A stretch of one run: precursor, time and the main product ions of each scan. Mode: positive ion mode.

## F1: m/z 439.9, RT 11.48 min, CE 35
strong (>30%): 421.9 422.9 159.0 423.9
medium (5-30%): 439.8 346.9 411.8 305.2 325.9 327.0 354.9 376.9 412.8 397.0

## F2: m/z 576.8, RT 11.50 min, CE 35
strong (>30%): 559.0 311.0 558.2 463.0
medium (5-30%): 441.0 559.9 483.0 461.9 482.2 533.2 540.9 576.9 389.1 481.0

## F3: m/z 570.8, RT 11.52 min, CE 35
strong (>30%): 554.9 437.0 458.5
medium (5-30%): 554.1 555.8 459.1 478.8 436.1 529.0 537.1 487.9 301.1 443.0 501.8

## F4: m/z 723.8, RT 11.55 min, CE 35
strong (>30%): 609.8 705.7 586.9
medium (5-30%): 608.7 704.8 706.8 628.9 630.0 627.8 587.8 695.8 430.9 502.8 679.3

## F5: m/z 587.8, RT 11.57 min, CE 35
strong (>30%): 570.6
medium (5-30%): 453.0 495.0 571.8 474.7 451.9 494.2 588.2 473.7 492.9 568.9
weak (<5%): 548.0 437.2 525.7

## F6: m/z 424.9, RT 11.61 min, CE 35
strong (>30%): 158.9
medium (5-30%): 406.8 330.8 405.9
weak (<5%): 407.9 405.3 310.9 362.3 381.0 347.5 380.0 424.8

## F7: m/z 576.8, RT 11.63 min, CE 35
strong (>30%): 559.0 558.3 311.0
medium (5-30%): 441.0 482.9 462.9 560.0 576.7 439.9 481.7 513.2 447.2 461.7 541.0

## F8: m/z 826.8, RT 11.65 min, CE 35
strong (>30%): 690.8 689.8
medium (5-30%): 808.8 711.8 808.1 733.0 712.8 729.5 560.9
weak (<5%): 731.0 708.5 763.8 694.3 809.7

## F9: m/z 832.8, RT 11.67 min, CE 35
strong (>30%): 696.7
medium (5-30%): 718.7 738.6 560.9 814.7
weak (<5%): 424.8 813.8 717.7 430.9

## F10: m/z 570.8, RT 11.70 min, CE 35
strong (>30%): 554.8 436.9 459.0
medium (5-30%): 553.8 478.9 555.8 529.2 441.0 457.9 536.8 515.0 501.1
weak (<5%): 499.0 527.1

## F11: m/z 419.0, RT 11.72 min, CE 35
strong (>30%): 400.9 325.0
medium (5-30%): 403.0 401.8 305.0 324.3 342.6 374.8
weak (<5%): 330.1 282.9 418.8 399.2 304.4 373.0

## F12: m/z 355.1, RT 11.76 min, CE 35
strong (>30%): 267.0
medium (5-30%): 284.9 336.8
weak (<5%): 339.0

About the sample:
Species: Homo sapiens
Instrument: Thermo LTQ XL
Preparation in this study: Sweat pooled, frozen, lyophilized; SDS-PAGE in 2 gels (175 ug peptides or 2 ug protein), slices excised, in-gel digested, reversed-phase nanoLC-MS/MS (Easy-Spray PepMap) on LTQ XL.
Material: sweat
Treatment: exercise on treadmill
Method: gel loaded with 175ug_Peptide
Fraction: gel slice 11
Title: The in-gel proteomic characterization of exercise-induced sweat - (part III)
